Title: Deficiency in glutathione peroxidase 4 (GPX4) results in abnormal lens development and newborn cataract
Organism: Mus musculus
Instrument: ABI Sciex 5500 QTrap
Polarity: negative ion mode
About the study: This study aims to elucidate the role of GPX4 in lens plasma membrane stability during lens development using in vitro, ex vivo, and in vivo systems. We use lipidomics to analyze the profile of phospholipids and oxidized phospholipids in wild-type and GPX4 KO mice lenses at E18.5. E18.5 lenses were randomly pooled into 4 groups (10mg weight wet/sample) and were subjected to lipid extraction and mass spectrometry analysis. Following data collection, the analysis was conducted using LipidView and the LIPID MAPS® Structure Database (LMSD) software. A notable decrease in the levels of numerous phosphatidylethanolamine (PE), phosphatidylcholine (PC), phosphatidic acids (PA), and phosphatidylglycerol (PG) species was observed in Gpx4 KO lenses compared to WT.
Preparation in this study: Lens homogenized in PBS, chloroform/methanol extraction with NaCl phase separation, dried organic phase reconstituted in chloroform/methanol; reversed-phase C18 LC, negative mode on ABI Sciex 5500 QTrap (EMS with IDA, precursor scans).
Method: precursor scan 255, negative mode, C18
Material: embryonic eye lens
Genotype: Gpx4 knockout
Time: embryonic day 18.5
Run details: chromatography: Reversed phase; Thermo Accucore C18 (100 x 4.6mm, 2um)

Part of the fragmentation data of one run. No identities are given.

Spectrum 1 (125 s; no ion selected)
301.2 = 27% / 314.3 = 10% / 320.8 = 100% / 341.2 = 33% / 359.6 = 80% / 386.0 = 40% / 404.0 = 27% / 428.6 = 27% / 532.2 = 23% / 776.0 = 60%

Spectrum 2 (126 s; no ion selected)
320.8 = 48% / 359.0 = 100% / 378.8 = 48% / 427.5 = 29% / 556.5 = 19%

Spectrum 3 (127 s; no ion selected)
338.6 = 11% / 358.5 = 100% / 378.9 = 20% / 425.2 = 18% / 465.7 = 11% / 491.8 = 24% / 531.8 = 10% / 581.0 = 26%

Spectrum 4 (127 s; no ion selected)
341.3 = 62% / 358.6 = 54% / 399.4 = 16% / 495.0 = 73% / 510.1 = 100%

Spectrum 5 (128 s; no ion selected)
314.9 = 100% / 318.4 = 33% / 334.3 = 10% / 339.5 = 53% / 379.0 = 20% / 406.6 = 40% / 417.2 = 30% / 464.0 = 13% / 487.7 = 10% / 533.0 = 50%

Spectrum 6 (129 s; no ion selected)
319.2 = 29% / 340.8 = 82% / 358.9 = 100% / 362.2 = 6% / 369.4 = 18% / 436.5 = 12% / 448.8 = 65% / 461.1 = 76% / 615.0 = 35%

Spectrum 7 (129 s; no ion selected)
301.4 = 18% / 320.5 = 12% / 335.0 = 48% / 359.7 = 9% / 375.4 = 18% / 382.9 = 91% / 461.6 = 30% / 465.5 = 24% / 531.2 = 30% / 578.0 = 100%

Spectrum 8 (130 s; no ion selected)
333.1 = 48% / 339.1 = 56% / 358.5 = 100% / 380.3 = 20% / 398.9 = 52% / 418.0 = 36% / 426.5 = 56% / 513.2 = 88% / 517.6 = 24% / 574.6 = 24%

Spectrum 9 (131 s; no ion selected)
338.0 = 27% / 358.8 = 100% / 370.6 = 27% / 397.8 = 25% / 446.0 = 9% / 468.9 = 59% / 485.8 = 34% / 603.0 = 48% / 689.4 = 14%

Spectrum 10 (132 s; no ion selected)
341.3 = 100% / 359.5 = 23% / 367.4 = 13% / 393.0 = 38% / 403.2 = 60% / 418.0 = 17% / 436.3 = 17% / 512.0 = 32% / 552.1 = 21% / 616.0 = 26%

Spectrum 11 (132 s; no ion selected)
322.0 = 75% / 358.2 = 100% / 363.5 = 20% / 405.1 = 70% / 437.4 = 30% / 444.8 = 40% / 467.2 = 55% / 531.4 = 25% / 775.5 = 15% / 779.2 = 25%

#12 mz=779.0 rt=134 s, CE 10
333.1 = 40% / 534.9 = 59% / 554.9 = 75% / 574.9 = 66% / 594.9 = 52% / 614.9 = 48% / 634.9 = 40% / 698.9 = 42% / 758.9 = 52% / 778.9 = 100%

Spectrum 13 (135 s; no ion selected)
322.6 = 20% / 339.0 = 40% / 360.0 = 53% / 366.0 = 70% / 382.4 = 17% / 394.6 = 20% / 407.0 = 70% / 460.0 = 13% / 677.0 = 20% / 709.3 = 100%

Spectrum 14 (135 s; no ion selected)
311.0 = 40% / 337.4 = 20% / 345.5 = 20% / 358.7 = 63% / 406.3 = 47% / 422.6 = 20% / 513.0 = 27% / 553.5 = 40% / 577.0 = 100% / 677.5 = 40%

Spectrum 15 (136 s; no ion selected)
303.5 = 65% / 358.5 = 100% / 362.8 = 47% / 366.5 = 24% / 380.4 = 71% / 426.0 = 94% / 447.8 = 47% / 533.0 = 24% / 604.5 = 12%

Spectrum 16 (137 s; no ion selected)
302.8 = 26% / 359.3 = 49% / 380.0 = 100% / 399.2 = 56% / 420.0 = 31% / 490.0 = 21% / 507.3 = 38% / 525.7 = 36% / 624.8 = 26% / 949.2 = 56%

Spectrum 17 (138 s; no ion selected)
312.0 = 93% / 359.7 = 60% / 375.6 = 73% / 379.1 = 47% / 417.3 = 50% / 438.0 = 60% / 451.4 = 100% / 471.0 = 80% / 554.5 = 50% / 668.0 = 43%

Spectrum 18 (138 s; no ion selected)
321.7 = 100% / 341.6 = 15% / 399.0 = 23% / 430.5 = 15% / 451.0 = 12% / 459.7 = 12% / 504.9 = 55% / 558.8 = 17% / 571.2 = 12% / 694.5 = 27%

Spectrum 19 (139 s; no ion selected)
301.8 = 43% / 321.1 = 38% / 335.5 = 19% / 373.2 = 79% / 423.0 = 36% / 428.3 = 100% / 463.3 = 43% / 471.1 = 14% / 490.5 = 62% / 511.2 = 24%

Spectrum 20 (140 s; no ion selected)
302.5 = 35% / 321.1 = 84% / 358.3 = 42% / 376.5 = 100% / 403.0 = 58% / 446.7 = 74% / 452.0 = 48% / 469.0 = 52% / 484.3 = 81% / 965.8 = 48%

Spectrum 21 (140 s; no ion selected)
302.4 = 37% / 355.1 = 74% / 359.1 = 56% / 399.4 = 44% / 424.2 = 70% / 454.2 = 100% / 469.4 = 22%

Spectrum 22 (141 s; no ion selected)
319.7 = 65% / 339.2 = 100% / 401.0 = 69% / 483.2 = 19% / 718.6 = 23%

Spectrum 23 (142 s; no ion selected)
334.9 = 88% / 360.2 = 100% / 385.7 = 38% / 422.5 = 62% / 453.8 = 24% / 463.7 = 41% / 533.2 = 29%

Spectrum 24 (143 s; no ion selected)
358.8 = 82% / 382.8 = 100% / 419.2 = 18% / 447.6 = 32% / 532.6 = 27%

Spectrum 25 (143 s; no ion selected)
302.8 = 53% / 313.6 = 17% / 335.0 = 50% / 378.5 = 13% / 392.9 = 47% / 402.0 = 100% / 418.2 = 50% / 463.4 = 20% / 952.0 = 30%

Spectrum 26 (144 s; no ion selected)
321.0 = 100% / 359.0 = 29% / 948.8 = 19%

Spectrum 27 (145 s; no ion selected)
302.0 = 44% / 311.2 = 30% / 342.5 = 7% / 358.5 = 15% / 387.0 = 100% / 419.4 = 22% / 423.1 = 52% / 484.1 = 96% / 553.2 = 30%

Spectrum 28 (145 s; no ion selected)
302.6 = 100% / 322.0 = 22% / 378.0 = 22%

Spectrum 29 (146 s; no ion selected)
314.3 = 90% / 358.8 = 35% / 398.0 = 60% / 426.4 = 100% / 577.8 = 40%

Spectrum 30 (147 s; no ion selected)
322.7 = 18% / 333.2 = 24% / 338.8 = 50% / 382.8 = 53% / 401.2 = 100% / 427.2 = 24% / 431.5 = 15% / 446.0 = 12% / 649.0 = 12%

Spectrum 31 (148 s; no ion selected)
314.8 = 31% / 344.8 = 62% / 358.4 = 100% / 449.5 = 25%

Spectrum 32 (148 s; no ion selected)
358.0 = 100% / 399.5 = 92% / 445.6 = 42%

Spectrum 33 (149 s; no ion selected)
319.4 = 10% / 359.1 = 100% / 383.8 = 16% / 397.4 = 10% / 418.2 = 7% / 427.5 = 10% / 512.3 = 5% / 550.0 = 7%

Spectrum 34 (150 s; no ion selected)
340.6 = 100% / 358.9 = 48% / 418.8 = 35%

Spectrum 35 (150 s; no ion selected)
315.0 = 20% / 338.2 = 25% / 360.1 = 100% / 388.3 = 23% / 422.0 = 7% / 430.9 = 23% / 472.0 = 15% / 547.6 = 8%

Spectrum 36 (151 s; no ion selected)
314.3 = 7% / 336.2 = 31% / 392.9 = 100% / 399.5 = 57%

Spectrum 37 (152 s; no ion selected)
320.0 = 13% / 359.0 = 100% / 378.0 = 13% / 407.8 = 33% / 433.0 = 60% / 533.5 = 7% / 575.4 = 20%

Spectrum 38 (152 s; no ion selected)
333.4 = 38% / 339.0 = 100% / 358.7 = 94% / 381.4 = 38%

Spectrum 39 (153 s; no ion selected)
378.9 = 56% / 387.5 = 33% / 399.9 = 100% / 420.0 = 30% / 493.0 = 44%

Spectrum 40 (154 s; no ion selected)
339.4 = 29% / 359.1 = 24% / 362.0 = 81% / 402.6 = 33% / 411.6 = 48% / 436.0 = 76% / 525.0 = 100%

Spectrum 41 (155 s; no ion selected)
340.0 = 17% / 372.8 = 33% / 390.0 = 100% / 397.5 = 71% / 403.0 = 8% / 406.0 = 17% / 447.0 = 50% / 495.0 = 17% / 501.2 = 33%

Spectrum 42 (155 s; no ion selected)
314.0 = 36% / 321.0 = 95% / 339.7 = 50% / 358.9 = 55% / 386.5 = 73% / 411.2 = 36% / 419.0 = 100% / 462.6 = 68% / 510.0 = 41% / 532.3 = 14%

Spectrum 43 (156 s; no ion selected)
314.8 = 26% / 341.5 = 67% / 358.5 = 74% / 387.0 = 81% / 398.2 = 15% / 403.8 = 100% / 443.6 = 37% / 780.6 = 22%

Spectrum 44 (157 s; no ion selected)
339.8 = 89% / 359.0 = 100% / 479.2 = 44% / 522.8 = 89%

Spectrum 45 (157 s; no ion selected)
302.0 = 47% / 322.8 = 100% / 339.5 = 47% / 358.5 = 59% / 386.0 = 71% / 397.6 = 76% / 446.4 = 59% / 481.2 = 47% / 531.7 = 82% / 552.4 = 35%

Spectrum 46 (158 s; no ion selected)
303.4 = 19% / 322.0 = 77% / 359.4 = 81% / 388.0 = 46% / 398.5 = 31% / 434.5 = 42% / 513.3 = 12% / 547.3 = 100% / 552.6 = 23%

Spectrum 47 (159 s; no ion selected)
304.7 = 54% / 325.6 = 81% / 335.6 = 38% / 349.7 = 23% / 358.7 = 100% / 386.0 = 15% / 399.0 = 92% / 411.2 = 19% / 422.0 = 46% / 601.4 = 23%

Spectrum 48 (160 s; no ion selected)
314.0 = 30% / 320.8 = 30% / 336.8 = 41% / 358.4 = 48% / 366.6 = 22% / 378.5 = 26% / 385.0 = 15% / 419.5 = 15% / 531.5 = 15% / 560.0 = 100%

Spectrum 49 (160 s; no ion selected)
302.5 = 48% / 320.9 = 76% / 339.3 = 100% / 358.6 = 41% / 388.4 = 41% / 418.9 = 21% / 423.7 = 10% / 491.5 = 14% / 531.9 = 21%

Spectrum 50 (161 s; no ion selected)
301.1 = 50% / 318.3 = 12% / 334.8 = 42% / 342.0 = 33% / 359.1 = 29% / 399.3 = 25% / 403.1 = 50% / 489.0 = 100% / 513.6 = 25% / 628.8 = 33%

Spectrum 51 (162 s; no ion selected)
302.7 = 19% / 314.8 = 100% / 340.0 = 13% / 358.6 = 29% / 398.3 = 10% / 424.4 = 32% / 531.8 = 13% / 590.5 = 13%

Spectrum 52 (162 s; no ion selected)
318.5 = 33% / 339.3 = 78% / 379.5 = 11% / 386.3 = 50% / 399.5 = 78% / 441.5 = 100% / 446.6 = 28% / 524.0 = 44% / 805.6 = 44% / 878.8 = 89%

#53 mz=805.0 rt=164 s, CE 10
345.0 = 58% / 379.0 = 85% / 390.9 = 67% / 513.0 = 54% / 528.7 = 67% / 560.8 = 65% / 600.9 = 94% / 685.0 = 67% / 784.8 = 100% / 804.8 = 81%

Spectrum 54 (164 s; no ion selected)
340.4 = 32% / 362.6 = 19% / 382.3 = 100% / 398.6 = 39% / 404.8 = 71% / 418.0 = 39% / 428.0 = 19% / 462.6 = 16%

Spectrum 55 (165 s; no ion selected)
350.0 = 25% / 358.7 = 100% / 370.4 = 59% / 404.7 = 19% / 422.8 = 81% / 481.5 = 56% / 517.0 = 66% / 522.5 = 12% / 532.3 = 69%

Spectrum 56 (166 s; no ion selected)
311.3 = 82% / 319.4 = 82% / 370.5 = 53% / 385.8 = 59% / 396.1 = 100% / 409.2 = 41% / 528.5 = 35% / 622.2 = 88%

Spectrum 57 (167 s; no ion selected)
301.5 = 87% / 320.2 = 43% / 342.0 = 52% / 387.2 = 65% / 398.3 = 39% / 407.4 = 52% / 427.6 = 100% / 495.0 = 35% / 538.8 = 70% / 732.0 = 70%

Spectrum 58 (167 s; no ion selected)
301.2 = 26% / 318.2 = 59% / 322.8 = 10% / 339.4 = 79% / 359.0 = 100% / 380.0 = 21% / 448.0 = 10% / 531.7 = 15%

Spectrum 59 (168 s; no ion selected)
322.0 = 33% / 340.4 = 62% / 359.0 = 100% / 380.9 = 50% / 512.0 = 38% / 704.7 = 38%

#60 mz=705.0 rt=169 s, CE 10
357.0 = 40% / 363.0 = 31% / 393.0 = 46% / 432.9 = 43% / 525.0 = 45% / 541.0 = 49% / 564.8 = 51% / 664.9 = 43% / 704.9 = 100% / 705.3 = 37%

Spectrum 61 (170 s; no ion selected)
337.7 = 34% / 354.5 = 46% / 358.9 = 26% / 380.8 = 63% / 406.0 = 34% / 427.2 = 11% / 443.0 = 51% / 465.5 = 46% / 495.9 = 100% / 532.2 = 14%

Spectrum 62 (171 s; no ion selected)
301.7 = 25% / 322.4 = 83% / 388.4 = 83% / 429.5 = 33% / 480.7 = 50% / 592.0 = 100% / 648.7 = 25%

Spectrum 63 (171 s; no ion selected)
312.3 = 64% / 358.9 = 100% / 370.5 = 14% / 384.9 = 43% / 398.2 = 14% / 405.1 = 43% / 426.6 = 86% / 446.0 = 14% / 532.0 = 54% / 858.6 = 21%

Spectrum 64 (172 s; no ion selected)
339.5 = 42% / 355.5 = 42% / 361.1 = 100% / 368.2 = 53% / 378.9 = 37% / 403.2 = 79% / 451.4 = 47% / 471.0 = 42% / 530.5 = 32% / 553.2 = 53%

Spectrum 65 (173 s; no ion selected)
341.0 = 9% / 358.8 = 100% / 380.0 = 14% / 420.2 = 27% / 428.5 = 18% / 444.7 = 7% / 451.3 = 36% / 540.6 = 59% / 553.7 = 7% / 738.0 = 9%

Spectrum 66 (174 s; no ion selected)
314.4 = 33% / 322.4 = 15% / 359.0 = 100% / 377.2 = 97% / 388.6 = 18% / 398.8 = 21% / 402.7 = 70% / 418.7 = 12% / 424.4 = 30% / 480.5 = 33%

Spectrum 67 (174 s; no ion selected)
302.4 = 30% / 325.0 = 27% / 345.1 = 48% / 358.0 = 70% / 381.4 = 36% / 397.2 = 48% / 419.1 = 55% / 429.9 = 100% / 451.6 = 30% / 532.0 = 27%

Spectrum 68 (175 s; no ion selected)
313.6 = 48% / 339.0 = 100% / 357.5 = 76% / 491.8 = 33% / 521.8 = 48% / 571.4 = 29% / 654.0 = 71%

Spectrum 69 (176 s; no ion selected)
302.0 = 19% / 320.5 = 100% / 324.8 = 23% / 360.0 = 33% / 399.0 = 35% / 437.2 = 19% / 486.9 = 40% / 497.7 = 33% / 561.5 = 30% / 628.6 = 14%

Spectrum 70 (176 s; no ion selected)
320.6 = 100% / 359.8 = 94% / 532.1 = 44%

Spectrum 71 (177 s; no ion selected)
319.8 = 22% / 333.3 = 39% / 362.0 = 17% / 388.5 = 44% / 394.9 = 33% / 405.0 = 100% / 418.6 = 17% / 470.2 = 56% / 490.9 = 92% / 497.7 = 22%

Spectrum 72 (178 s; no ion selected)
314.2 = 17% / 320.5 = 48% / 339.5 = 26% / 378.2 = 100% / 389.3 = 13% / 404.0 = 17% / 442.6 = 22% / 456.4 = 65% / 531.5 = 9% / 570.3 = 13%

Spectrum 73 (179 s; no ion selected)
320.0 = 16% / 339.2 = 39% / 381.2 = 100% / 390.0 = 8% / 404.2 = 27% / 418.8 = 18% / 426.0 = 31% / 486.0 = 24% / 532.0 = 53% / 573.7 = 6%

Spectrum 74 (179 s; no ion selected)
315.7 = 10% / 368.0 = 60% / 378.7 = 67% / 395.6 = 100% / 420.4 = 33% / 533.6 = 20% / 553.2 = 23% / 617.6 = 33%

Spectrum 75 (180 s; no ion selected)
315.0 = 11% / 322.5 = 32% / 358.8 = 100% / 401.0 = 57% / 416.5 = 11% / 439.4 = 16% / 470.0 = 32% / 532.5 = 5% / 574.6 = 89%

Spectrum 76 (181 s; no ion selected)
320.0 = 34% / 341.5 = 60% / 358.9 = 100% / 386.7 = 9% / 402.0 = 23% / 422.0 = 23%

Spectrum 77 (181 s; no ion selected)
320.2 = 48% / 338.6 = 100% / 342.4 = 48% / 357.8 = 52% / 362.5 = 29% / 383.2 = 76% / 394.0 = 86% / 399.1 = 57% / 403.8 = 76% / 487.8 = 24%

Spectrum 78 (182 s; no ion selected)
314.7 = 9% / 338.5 = 14% / 341.5 = 14% / 354.5 = 6% / 377.2 = 29% / 466.5 = 11% / 472.3 = 17% / 510.1 = 100%

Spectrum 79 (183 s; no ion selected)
322.6 = 55% / 339.7 = 92% / 352.2 = 26% / 358.3 = 32% / 386.8 = 18% / 398.5 = 11% / 418.0 = 61% / 482.6 = 16% / 491.1 = 100% / 512.0 = 26%

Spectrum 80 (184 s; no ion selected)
333.6 = 50% / 338.8 = 35% / 342.0 = 20% / 358.8 = 100% / 398.6 = 35% / 532.0 = 40% / 865.8 = 75%

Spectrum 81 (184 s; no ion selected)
359.0 = 100% / 378.7 = 14% / 405.1 = 27% / 411.0 = 34% / 558.6 = 11%

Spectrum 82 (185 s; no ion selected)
320.9 = 80% / 341.4 = 25% / 352.9 = 60% / 360.0 = 65% / 378.6 = 30% / 404.0 = 100% / 532.1 = 65%

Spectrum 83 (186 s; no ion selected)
314.4 = 14% / 339.2 = 22% / 358.8 = 100% / 373.0 = 61% / 508.4 = 31% / 566.0 = 58%

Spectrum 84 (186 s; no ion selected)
302.2 = 60% / 319.6 = 10% / 358.3 = 29% / 369.5 = 15% / 390.0 = 98% / 406.9 = 100% / 419.4 = 17% / 434.8 = 15% / 555.1 = 25% / 606.4 = 12%

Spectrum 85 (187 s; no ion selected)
321.4 = 25% / 337.4 = 95% / 358.7 = 40% / 385.0 = 60% / 428.5 = 80% / 467.6 = 25% / 471.8 = 100% / 531.2 = 20%

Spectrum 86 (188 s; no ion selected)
339.4 = 22% / 351.2 = 15% / 399.3 = 30% / 422.9 = 44% / 475.0 = 100% / 543.0 = 44%

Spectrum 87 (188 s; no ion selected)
314.2 = 8% / 358.9 = 100% / 382.8 = 8% / 398.5 = 12% / 421.2 = 15% / 446.6 = 23% / 458.4 = 19%

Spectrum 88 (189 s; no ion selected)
313.4 = 37% / 339.3 = 26% / 342.8 = 37% / 359.1 = 79% / 388.4 = 100% / 404.0 = 21% / 443.2 = 42% / 486.8 = 53% / 506.0 = 63% / 533.8 = 74%

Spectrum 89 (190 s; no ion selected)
302.8 = 67% / 319.4 = 22% / 340.6 = 44% / 358.2 = 15% / 380.3 = 52% / 515.0 = 15% / 574.0 = 30% / 593.1 = 100%

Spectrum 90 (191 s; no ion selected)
340.6 = 13% / 358.9 = 100% / 412.6 = 13% / 431.0 = 33% / 452.0 = 18% / 489.4 = 22% / 531.2 = 33% / 579.7 = 7%

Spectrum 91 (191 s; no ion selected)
303.4 = 49% / 313.7 = 44% / 319.0 = 15% / 324.0 = 20% / 338.7 = 20% / 376.5 = 15% / 405.7 = 100% / 428.6 = 24% / 511.1 = 15% / 549.0 = 29%

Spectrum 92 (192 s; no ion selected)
302.4 = 19% / 358.1 = 100% / 407.0 = 35% / 420.0 = 31% / 445.2 = 42% / 462.9 = 54% / 509.8 = 58% / 532.7 = 96% / 898.8 = 38%

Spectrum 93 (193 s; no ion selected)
304.0 = 22% / 322.0 = 11% / 339.0 = 100% / 358.8 = 100% / 373.7 = 8% / 400.5 = 33% / 409.2 = 42% / 516.0 = 58%

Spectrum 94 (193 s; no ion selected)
314.4 = 43% / 342.6 = 22% / 358.5 = 17% / 378.5 = 9% / 398.0 = 70% / 403.5 = 100% / 428.7 = 13% / 434.3 = 61% / 446.3 = 52%

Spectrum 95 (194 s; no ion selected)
340.8 = 41% / 357.8 = 100% / 370.0 = 44% / 531.2 = 15% / 559.4 = 15%

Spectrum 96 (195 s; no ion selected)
301.7 = 80% / 321.7 = 80% / 339.1 = 80% / 357.8 = 67% / 378.3 = 40% / 451.6 = 40% / 471.3 = 20% / 723.0 = 100%

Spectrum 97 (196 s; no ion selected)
314.8 = 28% / 333.1 = 44% / 339.7 = 39% / 381.0 = 100% / 396.3 = 8% / 404.8 = 14% / 417.2 = 22% / 428.4 = 17% / 514.2 = 22% / 576.0 = 50%

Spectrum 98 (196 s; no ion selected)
314.9 = 16% / 318.5 = 22% / 338.6 = 100% / 358.9 = 27% / 379.1 = 43% / 532.3 = 8%

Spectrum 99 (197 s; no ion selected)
336.6 = 26% / 369.4 = 22% / 399.2 = 100% / 452.2 = 43% / 492.4 = 22% / 717.8 = 22%

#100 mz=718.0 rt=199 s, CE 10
351.0 = 72% / 399.0 = 50% / 410.0 = 56% / 492.0 = 54% / 537.9 = 56% / 573.9 = 54% / 597.9 = 56% / 677.9 = 63% / 697.9 = 48% / 718.0 = 100%

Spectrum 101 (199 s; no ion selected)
321.5 = 9% / 335.4 = 13% / 358.0 = 27% / 378.4 = 100% / 405.3 = 18% / 425.3 = 16% / 428.7 = 13% / 452.2 = 53% / 532.6 = 22% / 559.0 = 33%

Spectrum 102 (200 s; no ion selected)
303.2 = 44% / 339.5 = 100% / 355.6 = 62% / 358.9 = 56% / 363.4 = 31% / 378.4 = 62% / 401.5 = 56% / 427.6 = 38% / 465.7 = 19% / 492.0 = 25%

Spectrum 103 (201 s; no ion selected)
368.0 = 69% / 379.2 = 100% / 446.0 = 77% / 452.2 = 69%

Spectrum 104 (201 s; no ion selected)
302.0 = 18% / 354.7 = 100% / 360.3 = 64% / 382.0 = 41% / 509.5 = 27% / 514.2 = 32%

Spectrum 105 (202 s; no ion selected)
338.0 = 100% / 358.6 = 84% / 405.8 = 42% / 428.5 = 5% / 446.0 = 11% / 452.7 = 47% / 507.0 = 24% / 522.0 = 11%

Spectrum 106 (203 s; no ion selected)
319.7 = 45% / 358.1 = 68% / 442.7 = 26% / 453.0 = 45% / 468.0 = 48% / 479.9 = 100% / 532.2 = 23% / 544.0 = 68% / 560.5 = 6%

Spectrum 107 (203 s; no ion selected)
316.0 = 33% / 358.8 = 100% / 422.6 = 17% / 452.4 = 30% / 532.3 = 10%

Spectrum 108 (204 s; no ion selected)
322.6 = 25% / 339.9 = 100% / 344.7 = 58% / 359.0 = 33% / 362.8 = 33% / 388.4 = 42% / 452.9 = 79% / 492.4 = 83% / 557.6 = 25% / 572.7 = 12%

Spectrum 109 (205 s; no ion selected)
321.8 = 81% / 341.0 = 63% / 358.8 = 30% / 386.0 = 47% / 398.9 = 16% / 404.0 = 28% / 452.0 = 100% / 462.8 = 9%

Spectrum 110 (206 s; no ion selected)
301.1 = 32% / 338.5 = 18% / 358.9 = 18% / 374.5 = 5% / 399.6 = 45% / 405.2 = 13% / 452.2 = 100% / 502.0 = 11% / 509.0 = 47% / 531.7 = 39%

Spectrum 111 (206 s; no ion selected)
334.5 = 9% / 398.4 = 100% / 423.0 = 55% / 437.9 = 36% / 452.1 = 64% / 551.4 = 55% / 776.6 = 55%

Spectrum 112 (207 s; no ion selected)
313.7 = 85% / 358.7 = 100% / 427.3 = 44% / 451.9 = 26% / 461.4 = 15% / 465.2 = 26%

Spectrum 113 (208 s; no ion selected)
301.4 = 60% / 334.8 = 20% / 386.4 = 25% / 409.8 = 20% / 415.5 = 30% / 452.3 = 75% / 471.0 = 100% / 532.7 = 15%

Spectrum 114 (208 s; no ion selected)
320.7 = 45% / 358.0 = 100% / 364.8 = 48% / 386.8 = 30% / 399.1 = 24% / 406.6 = 18% / 424.0 = 24% / 452.1 = 67% / 492.0 = 64% / 529.6 = 30%

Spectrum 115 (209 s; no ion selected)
302.3 = 17% / 318.5 = 100% / 333.4 = 17% / 358.8 = 26% / 385.4 = 17% / 404.0 = 34% / 452.2 = 77% / 490.9 = 74%

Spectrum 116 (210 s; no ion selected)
323.5 = 100% / 335.0 = 9% / 340.0 = 14% / 388.3 = 42% / 406.5 = 51% / 420.5 = 95% / 439.6 = 23% / 451.8 = 56% / 469.2 = 35% / 532.0 = 14%

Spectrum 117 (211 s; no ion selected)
318.7 = 26% / 337.5 = 47% / 354.0 = 12% / 357.0 = 9% / 364.8 = 24% / 376.0 = 24% / 432.0 = 24% / 452.9 = 100% / 491.6 = 32% / 506.5 = 12%

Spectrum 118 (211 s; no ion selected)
302.0 = 12% / 318.0 = 12% / 345.7 = 4% / 359.2 = 100% / 446.5 = 10% / 452.6 = 13% / 493.5 = 17% / 529.7 = 13%
